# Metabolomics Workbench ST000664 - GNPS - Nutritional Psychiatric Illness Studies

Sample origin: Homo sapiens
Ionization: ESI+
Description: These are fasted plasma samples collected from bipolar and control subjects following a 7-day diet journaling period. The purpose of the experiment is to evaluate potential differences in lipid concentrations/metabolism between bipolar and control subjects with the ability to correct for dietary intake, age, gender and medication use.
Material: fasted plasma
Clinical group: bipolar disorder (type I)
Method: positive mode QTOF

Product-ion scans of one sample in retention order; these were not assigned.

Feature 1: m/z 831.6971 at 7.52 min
Top	773.6500, 831.6915
High	184.0740
Low	813.6865, 829.0217

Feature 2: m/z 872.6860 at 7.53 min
Top	814.6284
Mid	184.0738

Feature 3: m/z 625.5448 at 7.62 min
Top	625.5475
High	59.0635
Mid	195.0350, 237.0814, 431.1200, 431.3604
Low	81.0703, 222.0747, 253.0921, 265.2548, 311.2616, 311.2740, 313.2705, 337.2756, 339.2736, 339.2953, 371.0618, 393.2505, 407.3231, 429.3797, 431.0907, 431.2900, 452.4124, 567.3824, 575.5002, 607.3686

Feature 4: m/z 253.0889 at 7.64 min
Top	116.9685, 195.0365
High	59.0631
Mid	134.9786, 253.0891
Low	88.9376, 114.9520, 152.9895

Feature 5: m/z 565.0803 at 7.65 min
Top	371.0541
High	195.0367
Mid	329.0070, 565.0796
Low	116.9682, 159.0176, 268.9477, 310.9947, 311.0133, 353.0455, 547.0931

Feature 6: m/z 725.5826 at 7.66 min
Top	725.5742
Mid	59.0638, 665.4658
Low	195.0379, 362.2879, 451.3406, 493.4102, 496.2609, 496.2750, 531.2472, 553.3201, 608.3786, 608.4079, 609.3778, 664.4432, 664.4695, 666.4713, 666.4810, 666.4992, 667.3758, 708.6059, 723.3867

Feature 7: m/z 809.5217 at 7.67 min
Top	615.4956, 750.5734
High	217.0179, 626.5818, 809.5280
Mid	184.0721, 626.5165
Low	604.5481, 625.5745, 750.4758, 791.6379, 791.6728, 797.6403, 807.0584

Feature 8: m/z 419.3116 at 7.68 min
Top	419.3124
High	410.3055
Mid	149.0251, 162.9474, 195.0407, 262.2544, 299.0057, 314.9847, 410.3285
Low	57.0744, 71.0874, 85.1101, 86.0953, 104.1076, 127.1514, 136.9326, 180.9497, 217.0141, 222.0143, 238.1002, 240.0292, 275.1692, 384.3218, 398.8028, 404.8144

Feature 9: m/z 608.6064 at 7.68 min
Top	496.2647, 552.3301, 608.6039
High	383.1411, 384.1351, 440.2093, 495.2515, 495.2834, 496.2849, 550.4361, 551.3396, 573.4931
Mid	59.0661, 311.2651, 327.0716, 328.0934, 413.2546, 439.2028, 552.2963, 573.4564, 591.3674, 606.4675
Low	89.0583, 133.0921, 195.0365, 309.2987, 313.2678, 384.1724, 440.2346

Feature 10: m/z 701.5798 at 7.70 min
Top	701.5773
High	59.0627
Mid	184.0732, 538.4904
Low	184.0909, 371.1166, 506.3477

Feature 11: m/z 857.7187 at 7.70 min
Top	799.6635
High	184.0732, 195.0359
Mid	857.7113
Low	116.9681, 781.6439

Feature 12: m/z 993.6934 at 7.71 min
Top	799.6588
High	933.6268, 993.6802
Mid	184.0734, 933.6744
Low	304.0255, 663.4464, 664.4471, 811.6619, 830.5232, 844.5830, 874.5663, 933.4977, 976.7676

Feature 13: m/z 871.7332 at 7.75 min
Top	813.6791
High	184.0734
Mid	871.7338
Low	795.6668, 811.0674

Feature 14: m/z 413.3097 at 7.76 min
Top	232.9809, 293.0060, 413.3145
High	162.9458, 264.2706, 404.3070
Mid	148.8889, 222.0246, 250.9897, 311.0134, 353.0409, 353.0632, 404.8084
Low	86.1022, 93.0739, 104.1065, 125.0042, 146.8731, 184.0694, 219.0214, 236.2381, 348.2327, 353.0257, 353.0849, 404.3283

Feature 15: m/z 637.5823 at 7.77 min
Top	602.5203
High	337.2736, 338.2769, 339.2892, 340.2925, 620.5305
Low	263.2363, 264.2381, 528.4862, 601.5176

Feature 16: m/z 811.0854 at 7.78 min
Top	184.0729, 627.5862, 751.5741
High	752.5799
Mid	626.5847, 628.5928, 652.5988, 750.5604, 750.5874, 752.6137, 787.6615, 787.6933, 808.0207
Low	86.0968, 146.9814, 185.0765, 365.3690, 749.1463, 752.4975, 776.5975, 786.6199, 808.6055

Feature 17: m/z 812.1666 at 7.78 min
Top	184.0725, 787.6642, 809.6444, 810.6473
High	626.5793, 750.5742, 751.5725, 776.5876, 788.6672, 812.1624
Mid	185.0747, 627.5724, 628.5988, 652.5983, 653.6008, 752.5677, 777.5956
Low	124.9992, 146.9814, 627.6027, 628.5731, 629.5438, 629.5753, 652.6677, 653.5646, 750.5340, 752.5972, 753.5270, 753.5614, 753.5852, 782.6098, 796.6707, 807.0989, 809.7396, 810.0104, 810.5685

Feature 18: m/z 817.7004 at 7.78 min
Top	184.0733, 759.5716
High	185.0759, 186.0767
Mid	187.0796, 758.5842, 782.6490, 799.6702, 815.0786
Low	620.5872

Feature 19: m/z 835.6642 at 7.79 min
Top	835.6613
High	776.5897
Mid	652.5975
Low	832.9752

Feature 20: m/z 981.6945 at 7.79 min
Top	787.6647
High	981.6937
Mid	184.0725
Low	787.5891

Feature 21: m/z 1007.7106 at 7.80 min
Top	813.6808
High	1007.7075
Mid	184.0730

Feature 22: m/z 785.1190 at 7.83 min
Top	184.0731
High	550.6304
Mid	185.0768, 726.5351, 760.5832, 782.5797
Low	86.0958, 125.0029, 167.0752, 195.0443, 511.3908, 599.4951, 602.5259, 603.5380, 604.5896, 605.5958, 643.5702, 643.6191, 665.0098, 723.4951, 725.5054, 733.5524, 750.5642, 759.5730, 759.6586, 760.5471, 760.6239, 767.6039, 767.6365, 767.6769, 781.5428, 782.5541, 782.6232, 783.0744, 783.1751, 785.1161

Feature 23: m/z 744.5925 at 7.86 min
Top	184.0723, 603.5488
High	603.5228, 709.4811, 709.6179
Mid	100.1112, 124.9974, 367.3289, 369.3536, 378.2763, 411.2996, 411.3211, 425.3260, 537.4814, 550.6406, 603.5887, 629.5322, 709.5791, 727.5316, 727.6115, 727.6339
Low	123.1166

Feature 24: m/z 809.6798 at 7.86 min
Top	626.5819, 750.5745
Low	184.0724, 807.0529

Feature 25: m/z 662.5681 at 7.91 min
Top	339.2886, 627.5291, 645.5433, 662.5676
High	363.2890
Mid	289.2533, 337.2738, 365.3043, 644.5969
Low	95.0861, 121.1031, 135.1176, 247.2445, 262.2521, 264.2692, 265.2523, 271.2430, 291.2687, 335.2572, 345.2798, 367.3202, 571.5038, 614.5890, 626.5850

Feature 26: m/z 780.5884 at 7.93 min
Top	780.5836
High	361.2728, 420.3210
Mid	639.5704
Low	184.0725, 203.1792, 269.2262, 322.3482, 335.3312, 389.3064, 484.2814, 494.3610, 575.5005, 597.4869, 721.4753, 762.5759

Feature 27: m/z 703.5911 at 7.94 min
Top	184.0738
High	59.0636, 429.3796
Mid	268.0064, 313.2583, 313.2792, 430.3713, 445.3633, 445.3951
Low	104.1281, 163.1132, 165.0902, 429.3554

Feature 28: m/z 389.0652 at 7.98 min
Top	195.0363
High	116.9684, 371.0564
Mid	134.9789, 389.0697
Low	152.9885, 329.0081

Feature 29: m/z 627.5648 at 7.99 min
Top	627.5601
High	59.0624
Mid	313.2751, 328.2623, 339.2868, 522.4550, 577.5120, 592.5112
Low	195.0351, 195.0460, 239.0044, 257.2392, 327.2498, 339.3216, 340.2894, 354.2568, 382.3027, 409.3393, 410.3279, 521.4550, 550.4816, 577.5484, 609.5900, 609.6249, 625.5954

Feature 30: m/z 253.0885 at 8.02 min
Top	116.9686, 195.0368
High	59.0631
Mid	134.9784, 253.0908
Low	88.9372, 114.9533, 152.9897

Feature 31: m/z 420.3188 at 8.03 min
Top	420.3194
High	162.9471, 264.2734, 411.3148
Mid	180.9586, 184.0741, 222.0169, 240.0352, 385.3498
Low	57.0772, 69.0703, 71.0864, 83.0927, 95.0903, 136.9277, 143.1049, 149.0208, 149.0377, 247.2518, 250.2535, 288.2031, 297.0121, 312.9986, 321.2103, 325.0475, 367.3318, 403.2251, 403.3454

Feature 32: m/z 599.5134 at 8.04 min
Top	599.5172
High	59.0626
Mid	325.2752, 564.4922, 582.4802
Low	264.2769, 265.2597, 299.2650, 564.5238

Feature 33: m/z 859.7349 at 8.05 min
Top	801.6813
High	184.0728, 859.7315
Low	783.6682

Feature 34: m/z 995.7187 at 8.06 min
Top	801.6810
High	995.7081
Mid	184.0729
Low	401.1912

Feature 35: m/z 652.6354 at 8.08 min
Top	652.6334
Mid	59.0631, 337.2760, 617.5474, 634.6177
Low	264.2703, 339.2849, 351.2808, 353.2661, 353.2794, 353.3014, 355.2802, 355.3100, 355.3241, 355.3489, 379.2898, 381.3117, 407.3149, 409.3593, 435.3429, 463.3673, 463.3922, 491.4203, 519.4355, 535.5585, 547.4787, 553.5717, 575.4924, 576.5502, 576.5815, 594.5938, 616.6118, 634.5898, 635.3834, 635.5443, 635.5746

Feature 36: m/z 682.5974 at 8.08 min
Top	682.6000
High	88.0765, 665.4541
Mid	553.3397, 577.5771, 609.3820, 664.6235
Low	59.0627, 62.0640, 70.0658, 254.2431, 280.2601, 282.2742, 316.2903, 369.3625, 383.3280, 496.2619, 496.2898, 497.2878, 552.2987, 553.3228, 608.3893, 609.4092, 628.6324, 646.5941, 646.6164, 664.6565, 680.3990, 680.4193

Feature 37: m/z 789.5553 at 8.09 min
Top	195.0362
High	184.0737
Mid	116.9688
Low	134.9795, 185.0769

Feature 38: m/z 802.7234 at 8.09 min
Top	184.0738
High	185.0766
Mid	784.6678, 800.1063
Low	86.0985, 125.0006

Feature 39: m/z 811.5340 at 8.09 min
Top	617.5071, 793.6682
High	184.0741, 217.0180, 631.6189, 811.5383
Mid	262.2512, 263.2542, 613.6041
Low	185.0755, 264.2679, 612.5920, 628.5872, 630.6117, 649.6312, 752.5898, 808.9767, 809.0486

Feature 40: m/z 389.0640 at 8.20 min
Top	195.0362
High	116.9685, 371.0539
Mid	134.9790, 389.0641
Low	152.9889, 329.0034
